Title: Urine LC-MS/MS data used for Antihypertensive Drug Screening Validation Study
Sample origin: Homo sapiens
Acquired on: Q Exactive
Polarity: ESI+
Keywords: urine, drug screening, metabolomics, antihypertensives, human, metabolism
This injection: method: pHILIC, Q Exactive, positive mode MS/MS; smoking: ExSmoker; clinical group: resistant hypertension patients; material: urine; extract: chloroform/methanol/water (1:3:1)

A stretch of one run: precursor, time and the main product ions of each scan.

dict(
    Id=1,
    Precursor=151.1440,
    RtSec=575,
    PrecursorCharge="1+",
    msms={76.0759: 100, 59.0731: 33, 58.0655: 39}
)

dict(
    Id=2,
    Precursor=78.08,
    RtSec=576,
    msms={78.0799: 30, 61.0797: 9, 61.0737: 5, 60.0722: 17, 60.0656: 7, 59.0731: 67, 58.0655: 100}
)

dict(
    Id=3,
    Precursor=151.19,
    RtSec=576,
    msms={76.0759: 100, 59.0730: 25, 58.0655: 32}
)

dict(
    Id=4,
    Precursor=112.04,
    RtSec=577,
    msms={112.0397: 43, 95.0600: 100, 95.0363: 26, 68.0496: 4, 67.0419: 2, 57.0451: 3, 54.0342: 2}
)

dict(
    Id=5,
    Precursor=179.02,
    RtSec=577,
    msms={156.0074: 100, 138.0493: 3, 121.0166: 3, 119.9916: 4, 104.9681: 4, 62.9293: 5, 60.0447: 2, 59.0730: 6, 58.0652: 57}
)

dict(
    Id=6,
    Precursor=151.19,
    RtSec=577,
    msms={76.0759: 100, 59.0731: 22, 58.0655: 29}
)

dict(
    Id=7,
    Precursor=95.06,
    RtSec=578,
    msms={95.0601: 72, 68.0496: 17, 54.0343: 50, 53.9978: 100}
)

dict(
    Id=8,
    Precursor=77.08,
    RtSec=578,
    msms={77.0789: 29, 60.0767: 64, 59.0689: 100}
)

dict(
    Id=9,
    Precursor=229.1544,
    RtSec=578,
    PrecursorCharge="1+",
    msms={229.1532: 100, 142.0865: 31, 124.0749: 2, 114.0553: 4, 96.0810: 6, 70.0650: 70, 60.0811: 6, 58.0652: 11}
)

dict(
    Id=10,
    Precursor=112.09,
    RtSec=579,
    msms={95.0601: 100, 95.0364: 37, 68.0498: 5, 68.0257: 2, 67.0414: 3, 57.0451: 3}
)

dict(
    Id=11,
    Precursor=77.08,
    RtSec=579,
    msms={77.0788: 30, 60.0766: 67, 59.0688: 100}
)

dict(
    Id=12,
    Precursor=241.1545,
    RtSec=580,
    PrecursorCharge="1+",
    msms={241.1532: 100, 196.0961: 7, 168.1010: 1, 144.1012: 1, 128.1070: 4, 125.1063: 1, 98.0960: 2, 84.0804: 16, 70.0650: 7, 58.0653: 34}
)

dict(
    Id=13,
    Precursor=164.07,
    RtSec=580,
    msms={164.0711: 43, 154.0522: 4, 140.0036: 4, 123.0405: 7, 121.0546: 4, 118.0347: 67, 100.0241: 100, 87.0441: 4, 83.0485: 3, 79.9676: 3, 75.0499: 2, 69.0335: 3, 62.9900: 3}
)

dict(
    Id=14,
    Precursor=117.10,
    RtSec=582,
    msms={76.0759: 100, 59.0730: 52, 58.0654: 88}
)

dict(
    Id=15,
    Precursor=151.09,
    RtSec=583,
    msms={76.0760: 100, 59.0731: 24, 58.0656: 29}
)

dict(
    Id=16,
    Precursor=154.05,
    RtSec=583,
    msms={154.0504: 100, 136.0391: 10, 126.0553: 36, 109.0525: 38, 108.0443: 14, 92.0489: 1, 80.0493: 13, 79.0832: 2, 77.0789: 2, 76.0753: 3, 60.0766: 2, 59.0731: 1, 58.0655: 1, 53.0389: 5}
)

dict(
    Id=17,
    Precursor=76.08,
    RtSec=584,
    msms={59.0730: 61, 58.0655: 100}
)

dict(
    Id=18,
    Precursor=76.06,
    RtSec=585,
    msms={59.0730: 61, 58.0655: 100}
)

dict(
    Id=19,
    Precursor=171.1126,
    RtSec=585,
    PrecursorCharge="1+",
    msms={171.1134: 70, 130.0501: 11, 125.1077: 100, 108.0807: 10, 84.0811: 12, 84.0445: 32, 72.0445: 4, 68.0496: 3, 57.0575: 12, 56.0499: 6, 55.0543: 3}
)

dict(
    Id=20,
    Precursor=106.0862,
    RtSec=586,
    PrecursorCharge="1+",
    msms={106.0858: 52, 89.0834: 8, 88.0752: 7, 76.0759: 28, 58.0655: 100}
)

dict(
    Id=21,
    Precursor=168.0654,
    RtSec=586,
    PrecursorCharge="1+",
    msms={168.0659: 100, 96.0445: 64, 95.0601: 5, 89.0596: 3, 73.0284: 13, 68.0496: 5}
)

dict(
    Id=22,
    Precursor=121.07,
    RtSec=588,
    msms={121.0685: 60, 104.0660: 12, 103.0585: 6, 80.0491: 2, 61.0397: 4, 59.0688: 100, 59.0624: 13, 58.0656: 39}
)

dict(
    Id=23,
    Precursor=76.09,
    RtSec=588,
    msms={59.0730: 63, 58.0655: 100}
)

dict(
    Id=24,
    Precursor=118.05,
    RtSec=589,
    msms={59.0732: 62, 58.0652: 100}
)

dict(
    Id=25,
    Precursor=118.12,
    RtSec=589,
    msms={59.0730: 55, 58.0655: 100}
)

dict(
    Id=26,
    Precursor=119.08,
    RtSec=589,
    msms={60.0767: 71, 59.0730: 39, 59.0687: 100, 59.0625: 15, 58.0656: 69}
)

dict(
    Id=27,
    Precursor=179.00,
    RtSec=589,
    msms={160.9940: 5, 156.0075: 23, 151.9823: 4, 136.9939: 6, 122.9784: 17, 119.9918: 100, 106.9470: 7, 104.9681: 77, 102.9524: 22, 100.9366: 5, 96.9569: 6, 90.9162: 25, 58.0651: 13}
)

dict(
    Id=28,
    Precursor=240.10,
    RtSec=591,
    msms={230.8239: 11, 223.0679: 100, 181.0711: 46, 157.0720: 12, 154.0015: 12, 152.0801: 15, 120.0203: 9}
)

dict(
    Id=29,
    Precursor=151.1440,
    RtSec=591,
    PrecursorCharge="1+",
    msms={76.0760: 100, 59.0731: 25, 58.0656: 28}
)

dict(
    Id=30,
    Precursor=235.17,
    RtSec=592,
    msms={187.8832: 4, 118.0861: 100, 62.9293: 2, 59.0731: 12, 58.0656: 16}
)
